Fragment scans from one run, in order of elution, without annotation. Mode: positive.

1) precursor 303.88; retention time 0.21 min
m/z 262.8487(100) | 283.2303(39) | 292.0312(26) | 280.7469(17) | 218.8255(5).

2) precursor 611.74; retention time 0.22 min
m/z 569.7564(100) | 571.4817(76) | 580.6236(76) | 584.4880(70) | 278.0824(64) | 582.4517(60) | 552.4603(59) | 527.6068(58) | 514.1981(56) | 509.1716(50) | 286.3211(48) | 569.1426(47) | 528.3118(43) | 550.3281(37) | 580.0728(33) | 329.1621(27) | 502.3733(27) | 583.9477(25).

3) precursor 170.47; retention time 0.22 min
m/z 151.9461(100) | 127.9066(82) | 149.8532(69) | 152.8995(22) | 109.9616(21) | 110.8927(15) | 128.9502(13) | 142.0089(13) | 123.8746(8) | 142.9610(7) | 138.1224(7) | 97.9224(6) | 88.9697(6) | 125.9366(5) | 124.9044(5) | 126.9701(4) | 112.0353(4).

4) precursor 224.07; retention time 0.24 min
m/z 182.9065(100) | 206.0674(34) | 196.0695(17) | 164.9910(15) | 205.1088(15) | 178.1211(9) | 182.0305(8) | 207.1065(7) | 164.0121(7) | 194.0917(4).

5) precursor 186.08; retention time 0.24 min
m/z 167.9669(100) | 126.0181(30) | 143.9294(29) | 141.8872(25) | 140.0208(10) | 126.9269(10) | 138.0641(9) | 150.0714(7) | 59.9123(6) | 144.8285(5) | 158.0170(5) | 154.1201(5).

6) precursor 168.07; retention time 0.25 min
m/z 125.9367(100) | 149.9512(46) | 139.9486(15) | 138.0535(10) | 151.1347(10) | 124.0051(10) | 126.9632(9) | 97.9740(7) | 125.0361(5) | 111.9704(4) | 122.0222(4) | 96.0257(4).

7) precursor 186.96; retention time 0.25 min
m/z 145.8310(100) | 124.8616(48) | 142.9041(34) | 169.0647(33) | 168.0248(14) | 159.0463(11) | 143.9802(10) | 145.0684(8) | 159.9978(7) | 142.0302(6) | 125.9869(6) | 169.9688(5) | 126.9449(5) | 163.9791(5).

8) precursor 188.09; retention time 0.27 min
m/z 170.0287(100) | 125.9794(55) | 145.9890(37) | 142.0406(35) | 146.9889(35) | 160.1410(19) | 128.0409(18) | 144.0059(17) | 170.9666(13) | 161.0530(11) | 155.9340(8) | 111.0238(7) | 115.9683(6) | 148.1077(6) | 129.0086(4).

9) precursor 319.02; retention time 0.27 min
m/z 301.2558(100) | 277.8988(85) | 259.0327(20) | 273.1089(17) | 279.1281(17) | 300.7411(15) | 277.0088(13) | 280.8830(12) | 275.0953(12) | 245.1676(11) | 295.2587(10) | 265.3259(10) | 253.2375(8) | 205.0093(8) | 258.2425(6) | 260.2442(6) | 261.2858(6) | 254.9098(5).

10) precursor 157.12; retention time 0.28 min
m/z 138.9982(100) | 120.9724(14) | 115.8487(13) | 110.9221(12) | 96.9562(10) | 94.8877(8) | 140.0340(6) | 112.9686(5) | 114.8862(5).

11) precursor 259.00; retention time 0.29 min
m/z 217.8973(100) | 216.9866(19) | 241.0721(18) | 228.8338(13) | 235.9727(9) | 230.9886(8) | 234.9841(6) | 240.1972(6) | 214.1021(6) | 213.0698(5).

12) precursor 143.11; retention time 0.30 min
m/z 124.9638(100) | 96.9603(30) | 101.8772(14) | 110.9513(8) | 82.9830(6) | 115.0128(6) | 125.8994(5) | 98.9802(5) | 107.0455(4) | 100.9910(4).

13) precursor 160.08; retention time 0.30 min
m/z 141.9757(100) | 115.8418(45) | 132.0724(44) | 142.9676(43) | 117.8860(40) | 97.9018(29) | 113.9347(22) | 111.9354(18) | 118.9586(16) | 59.9041(14) | 133.1718(14) | 100.0498(14) | 128.0015(13) | 101.0811(13) | 138.9983(10) | 85.8710(9) | 151.1213(6) | 55.9003(6).

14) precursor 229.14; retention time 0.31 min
m/z 211.0546(100) | 146.9935(32) | 187.9149(31) | 128.8819(19) | 186.9231(17) | 201.0231(16) | 193.2457(10) | 212.1198(7) | 183.0083(7).

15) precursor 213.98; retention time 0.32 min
m/z 172.8996(100) | 195.9563(84) | 195.1247(40) | 158.0193(38) | 186.0894(21) | 171.9529(20) | 177.0490(17) | 184.9594(15) | 168.1700(13) | 87.9193(12) | 128.0934(10) | 170.0133(9) | 196.9534(9) | 94.9429(9) | 171.0362(7) | 182.1323(6) | 187.1985(6) | 113.9492(6).

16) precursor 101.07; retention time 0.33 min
m/z 82.8770(100) | 58.9038(24) | 73.9840(12) | 72.8900(8) | 83.8912(5).

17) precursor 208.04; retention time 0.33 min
m/z 189.9692(100) | 166.8895(96) | 148.1290(42) | 166.0075(34) | 191.1061(32) | 180.1510(28) | 162.1624(27) | 189.1514(22) | 164.1045(19) | 163.0356(19) | 149.0039(16) | 165.0062(15) | 176.0197(14) | 193.1180(13) | 125.9587(11) | 152.0483(10) | 184.9885(8) | 154.0114(8).

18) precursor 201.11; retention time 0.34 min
m/z 183.0003(100) | 128.9567(57) | 159.8982(49) | 110.9529(16) | 158.9311(15) | 173.1317(7) | 140.9058(7) | 157.0175(6) | 165.0733(6) | 169.1034(6) | 147.0193(5) | 155.0785(5) | 174.1040(4).

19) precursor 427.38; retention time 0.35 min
m/z 269.0701(100) | 287.1905(41) | 409.1030(23) | 408.0524(11) | 395.8121(11) | 389.3621(9) | 129.0084(9) | 367.0370(9) | 135.9785(8) | 386.0240(7) | 339.1470(6) | 301.2287(6) | 355.1348(5) | 256.2647(4) | 381.0383(4).

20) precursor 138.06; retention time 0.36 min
m/z 96.8871(100) | 95.9660(86) | 119.9451(64) | 109.9236(59) | 111.0458(45) | 120.9992(28) | 102.0043(11) | 81.9224(9) | 68.9315(9) | 95.0248(6) | 55.9309(5) | 82.9260(5).

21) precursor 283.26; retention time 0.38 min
m/z 265.0494(100) | 241.9504(53) | 173.0940(11) | 266.1568(11) | 266.8700(10) | 213.0814(9) | 212.1063(8) | 108.8819(8) | 239.2792(8) | 237.7452(7) | 149.0591(7) | 190.9133(6) | 177.1266(5) | 207.2384(5) | 237.1024(5) | 208.8990(5) | 155.1287(5) | 246.9577(5).

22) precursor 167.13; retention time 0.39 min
m/z 110.9601(100) | 125.8811(77) | 124.9642(56) | 149.0233(51) | 140.0070(25) | 149.9799(21) | 138.9890(18) | 108.9914(10) | 121.1386(8) | 106.9903(6) | 84.9995(5) | 123.9835(4).

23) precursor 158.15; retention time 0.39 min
m/z 116.8880(100) | 101.9147(56) | 139.9278(52) | 115.8940(14) | 141.1605(11) | 112.1240(11) | 97.8791(10) | 129.9958(9) | 113.9624(7) | 88.0373(6) | 95.9689(5) | 126.0158(4) | 97.0107(4).

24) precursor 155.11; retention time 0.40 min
m/z 136.9616(100) | 113.8667(62) | 109.0146(42) | 113.0253(17) | 126.9607(13) | 110.9091(13) | 94.9004(12) | 137.9761(10) | 119.0456(8) | 98.9233(7) | 93.0260(5) | 80.9230(5) | 84.9391(5) | 96.9423(4).

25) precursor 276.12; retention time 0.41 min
m/z 258.1588(100) | 230.1385(47) | 234.7313(37) | 217.1230(26) | 234.0145(25) | 230.9442(22) | 259.2233(19) | 231.8725(16) | 196.2421(16) | 207.0748(15) | 260.1366(14) | 166.0650(12) | 176.2224(12) | 240.0799(11) | 186.0109(10) | 202.1606(10) | 191.1507(9) | 233.1935(9).

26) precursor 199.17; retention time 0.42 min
m/z 181.0613(100) | 163.0591(48) | 157.9735(38) | 82.9650(14) | 97.0657(11) | 120.9765(10) | 95.1051(9) | 181.9934(8) | 157.1383(8) | 111.0682(8) | 84.9591(7) | 107.0159(7) | 80.9219(7) | 171.0289(7) | 152.9777(6) | 70.0079(5) | 122.1350(5) | 124.9854(4).

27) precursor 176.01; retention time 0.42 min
m/z 158.0848(100) | 135.0120(64) | 147.9616(59) | 117.9895(45) | 134.0691(37) | 129.9748(37) | 159.1213(21) | 147.0083(14) | 133.1299(14) | 89.0812(12) | 136.0673(12) | 130.9548(12) | 149.1971(11) | 131.9817(10) | 157.1988(10) | 107.0922(7) | 100.0503(6) | 108.8475(6).

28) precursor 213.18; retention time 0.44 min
m/z 195.0482(100) | 177.1334(34) | 166.9050(17) | 184.8960(16) | 171.9825(13) | 95.0030(12) | 87.9589(10) | 170.9565(9) | 169.0036(9) | 168.0943(7) | 96.9454(6) | 84.9522(5) | 186.1356(5) | 153.0911(5) | 107.0695(5) | 120.9398(4) | 134.9825(4).

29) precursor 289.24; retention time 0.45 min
m/z 271.0124(100) | 242.9627(28) | 257.0169(25) | 247.9638(24) | 231.1462(21) | 244.1070(21) | 251.0981(13) | 247.0302(10) | 244.8973(9) | 261.2924(9) | 229.1139(6) | 221.0670(6) | 260.0195(6) | 187.0293(5) | 262.1476(5) | 234.2514(5) | 190.9942(5) | 265.9621(4).

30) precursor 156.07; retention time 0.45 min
m/z 113.9995(100) | 137.9945(80) | 127.9257(42) | 95.9895(25) | 109.9654(23) | 139.0726(15) | 112.0511(13) | 114.9614(12) | 113.0218(11) | 73.9575(7) | 123.8641(6) | 100.0261(6) | 147.0848(5) | 111.0688(5).

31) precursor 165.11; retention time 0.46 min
m/z 147.0431(100) | 136.9428(55) | 123.9376(54) | 147.8795(51) | 122.9288(31) | 118.9562(15) | 138.0799(14) | 120.9741(12) | 108.9127(12) | 121.8980(10) | 102.8538(9) | 107.0410(8) | 105.0178(7) | 110.1184(6) | 82.9731(5) | 96.8953(5) | 120.0787(5).

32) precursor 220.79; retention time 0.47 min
m/z 202.9857(100) | 202.0256(42) | 193.1273(39) | 174.9792(33) | 177.9595(30) | 178.8767(28) | 204.1434(25) | 176.1008(18) | 192.1451(17) | 179.9155(15) | 164.9760(14) | 177.0327(13) | 163.0015(12) | 205.0547(11) | 146.9092(11) | 161.1074(10) | 150.0242(9) | 194.1039(7).

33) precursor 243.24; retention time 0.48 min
m/z 225.0558(100) | 198.1402(92) | 202.0178(38) | 197.1341(23) | 215.1552(23) | 201.0558(14) | 225.8428(12) | 211.0678(10) | 207.0435(9) | 216.0887(9) | 193.1860(8) | 157.0260(7) | 198.9831(6) | 117.9855(6) | 140.9977(6) | 149.9965(6) | 173.1323(5).

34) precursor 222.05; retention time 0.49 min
m/z 203.9916(100) | 207.0841(63) | 148.0922(35) | 205.0015(31) | 180.0804(31) | 176.0839(21) | 181.0322(21) | 179.1340(19) | 178.1066(19) | 203.0175(17) | 193.0949(16) | 177.2018(14) | 130.0339(13) | 165.0826(12) | 175.0601(12) | 162.0528(12) | 163.1522(11) | 194.1205(11).

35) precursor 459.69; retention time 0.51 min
m/z 417.7343(100) | 424.2167(79) | 405.9341(51) | 442.1645(45) | 413.1749(37) | 347.3292(33) | 421.7822(30) | 441.2799(30) | 319.9538(16) | 436.1978(12) | 284.9167(7).

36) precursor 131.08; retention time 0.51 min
m/z 112.9593(100) | 89.8986(69) | 114.0451(55) | 84.9714(49) | 88.0276(21) | 100.9788(15) | 87.0627(13) | 109.8718(13) | 103.0310(12) | 85.9915(8) | 89.0446(8) | 118.8943(6) | 73.9082(4).

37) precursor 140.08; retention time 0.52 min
m/z 121.8787(100) | 97.9505(76) | 98.9712(53) | 111.9673(47) | 112.9969(34) | 122.9115(33) | 95.9892(8) | 108.0686(7) | 83.9214(6) | 94.9635(6) | 96.9531(6) | 118.9127(6).

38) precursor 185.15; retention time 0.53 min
m/z 166.9729(100) | 149.0698(40) | 143.8770(14) | 140.9499(14) | 167.9949(9) | 97.0579(8) | 70.9129(7) | 139.0274(6) | 143.0608(6) | 123.0141(5) | 157.0582(5) | 125.1012(4).

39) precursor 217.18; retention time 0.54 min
m/z 198.9877(100) | 172.9771(72) | 189.1751(67) | 155.0009(64) | 199.9758(47) | 174.9932(43) | 148.8937(37) | 175.9374(33) | 171.1087(30) | 161.0522(24) | 110.8773(19) | 171.9730(19) | 73.0206(17) | 157.0072(14) | 129.0533(10) | 190.1206(10) | 159.1200(8) | 135.0305(8).

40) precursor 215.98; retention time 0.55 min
m/z 174.8978(100) | 199.0549(67) | 198.0520(40) | 187.1509(22) | 174.0256(19) | 170.1142(17) | 188.1485(14) | 196.8619(14) | 173.1568(12) | 128.0715(10) | 201.1775(10) | 120.9290(10) | 172.0327(9) | 158.8290(9) | 160.0434(9) | 156.0662(7) | 134.0967(7) | 176.0000(6).

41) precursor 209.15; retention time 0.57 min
m/z 191.0203(100) | 167.0028(62) | 180.9879(30) | 149.0196(27) | 163.0785(23) | 139.0521(23) | 152.9893(20) | 167.9439(18) | 192.9501(14) | 123.1136(14) | 194.2413(13) | 191.9191(13) | 130.8552(11) | 163.9378(10) | 109.1023(10) | 94.9528(10) | 81.0740(10) | 135.0126(9).

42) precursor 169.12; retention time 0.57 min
m/z 151.0101(100) | 111.1031(54) | 126.8965(26) | 151.9973(25) | 140.8678(23) | 123.0787(20) | 109.0168(16) | 127.9293(15) | 126.1001(13) | 124.9679(12) | 112.9782(10) | 94.9571(9) | 142.0193(8) | 132.9230(8) | 83.0043(7) | 124.0370(6) | 111.9774(6) | 148.1243(5).

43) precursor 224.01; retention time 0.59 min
m/z 182.8896(100) | 165.0889(36) | 178.0830(28) | 206.0441(25) | 205.2069(25) | 207.0283(23) | 163.0347(19) | 177.0859(15) | 121.1106(12) | 166.0842(11) | 195.9778(11) | 182.1041(10) | 180.0147(8) | 149.0522(8) | 154.2039(6) | 163.8428(6) | 125.0310(6) | 203.1074(6).

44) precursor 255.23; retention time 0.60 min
m/z 237.0754(100) | 219.0552(15) | 213.9886(11) | 227.1495(8) | 222.8657(7) | 238.1140(7) | 208.9724(6) | 135.0708(6) | 159.0382(6) | 194.9698(5) | 201.0887(5) | 121.0774(5) | 109.1304(5) | 228.1952(4) | 213.1609(4).

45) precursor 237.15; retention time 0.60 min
m/z 218.9386(100) | 209.0554(39) | 191.2191(23) | 195.9665(15) | 220.1688(9) | 177.1281(9) | 137.1308(9) | 180.9914(8) | 213.7728(7) | 151.0500(6) | 173.1539(5) | 174.8036(5) | 193.2384(5) | 163.0187(4) | 178.0640(4).

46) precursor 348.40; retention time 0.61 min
m/z 329.8627(100) | 319.9326(81) | 243.0707(72) | 307.0526(70) | 287.9733(66) | 282.3005(62) | 305.6749(45) | 302.0730(45) | 226.2572(41) | 277.9206(37) | 331.2528(33) | 134.0735(30) | 139.9108(29) | 303.7936(28) | 276.3325(22) | 178.1084(21) | 213.1935(21) | 149.8837(21).

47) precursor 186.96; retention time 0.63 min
m/z 169.0726(100) | 124.9377(68) | 142.9588(68) | 159.1216(55) | 96.8964(27) | 140.9069(23) | 167.9634(22) | 87.9062(19) | 170.0295(17) | 165.9473(16) | 100.0028(12) | 147.0336(11) | 127.1299(9) | 163.8779(7) | 158.1147(7) | 151.1042(7) | 137.0852(6) | 159.9416(5).

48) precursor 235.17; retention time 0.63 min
m/z 179.0289(100) | 216.9778(34) | 207.2292(14) | 193.0734(14) | 189.0512(13) | 191.0362(6) | 175.2269(5) | 193.9269(5) | 118.1232(4) | 218.0475(4).

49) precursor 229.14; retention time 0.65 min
m/z 210.9626(100) | 128.8336(28) | 146.9229(28) | 192.9952(10) | 188.0200(9) | 186.9515(5).

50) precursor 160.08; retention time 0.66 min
m/z 142.0425(100) | 143.0959(47) | 115.9816(27) | 99.0268(15) | 100.0372(13) | 133.1425(12) | 98.0249(11) | 118.9197(8) | 87.8687(8) | 113.9697(8) | 128.0095(8) | 74.9807(7) | 103.9813(6).

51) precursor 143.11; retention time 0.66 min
m/z 124.9825(100) | 96.9626(23) | 101.9674(12) | 101.0329(5) | 100.0902(5) | 110.9359(5) | 125.9454(4) | 71.0336(4).

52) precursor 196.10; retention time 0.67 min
m/z 178.0991(100) | 155.0028(89) | 179.2014(56) | 154.0871(53) | 168.1083(25) | 152.0036(23) | 161.0061(22) | 151.1315(21) | 150.0475(19) | 152.8948(15) | 136.0590(13) | 149.0747(12) | 138.0237(11) | 140.1337(9) | 108.9020(8) | 98.0358(8) | 163.9977(7) | 137.1007(7).

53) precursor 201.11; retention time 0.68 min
m/z 182.9224(100) | 128.9151(60) | 159.9787(37) | 111.0149(18) | 155.0568(10) | 172.9915(7) | 146.9628(6) | 156.0024(5).

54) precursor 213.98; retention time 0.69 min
m/z 196.0871(100) | 172.8268(68) | 157.9086(58) | 195.0115(55) | 177.0143(38) | 186.0011(34) | 178.0864(22) | 187.2087(21) | 197.0883(20) | 172.1105(17) | 157.1882(14) | 141.0181(13) | 136.1395(9) | 98.9840(9) | 128.0462(9) | 88.0240(9) | 95.0701(9) | 154.1048(9).

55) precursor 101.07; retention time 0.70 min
m/z 59.8965(100) | 82.8888(49) | 72.9253(19) | 73.9911(15) | 83.8764(8).

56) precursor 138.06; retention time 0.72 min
m/z 95.9543(100) | 96.9587(95) | 119.9835(85) | 110.9152(75) | 121.0078(67) | 110.0265(47) | 116.9532(23) | 109.0631(13) | 69.0297(13) | 82.9905(12) | 104.8853(10) | 90.1051(8) | 97.9730(7) | 85.0361(6) | 71.9028(6) | 101.9505(6) | 55.9791(4).

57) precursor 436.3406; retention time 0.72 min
m/z 391.8519(100) | 391.0356(53) | 392.3758(26) | 418.9279(20) | 348.4154(18) | 399.1430(16) | 268.0509(11) | 279.1864(11) | 400.9995(11) | 319.7429(9) | 357.1616(8) | 318.8729(5).

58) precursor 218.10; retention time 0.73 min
m/z 176.8048(100) | 199.9871(80) | 167.9906(76) | 201.0739(68) | 138.0057(22) | 190.1017(21) | 186.1123(19) | 172.0236(15) | 175.9785(12) | 126.0459(11) | 199.0824(11) | 174.9981(10) | 158.1133(7) | 146.0661(6) | 149.9327(5) | 178.1027(5) | 174.2212(5) | 156.1123(5).

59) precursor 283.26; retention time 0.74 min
m/z 265.1375(100) | 241.9457(27) | 247.0258(18) | 237.2890(17) | 227.1230(17) | 241.0043(11) | 195.1699(9) | 213.0679(7) | 265.8792(7) | 121.1217(7) | 135.1773(6) | 137.1435(6) | 164.8787(6) | 267.1094(6) | 256.0663(6) | 243.1369(6) | 191.1001(5) | 172.9985(5).

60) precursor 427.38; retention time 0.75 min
m/z 269.1596(100) | 129.0911(41) | 287.0082(33) | 136.0725(27) | 338.0934(27) | 380.9449(15) | 315.2706(11) | 283.2569(8) | 389.0015(8) | 146.9511(8) | 371.0295(6) | 408.8615(6) | 233.2054(6) | 130.8607(5) | 368.1127(5) | 367.0432(5) | 295.2857(5) | 409.7877(4).

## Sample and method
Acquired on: 7T LTQ FT Ultra, Thermo Fisher Scientific
Study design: Dissolved organic matter in reef seawater was profiled to test how sponge metabolism changes its composition. Seawater entering (inhalant) and exiting (exhalent) two Caribbean sponge species was compared with off reef seawater.
Run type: pooled QC
Method: reverse phase LC, positive ESI, FT-ICR
Data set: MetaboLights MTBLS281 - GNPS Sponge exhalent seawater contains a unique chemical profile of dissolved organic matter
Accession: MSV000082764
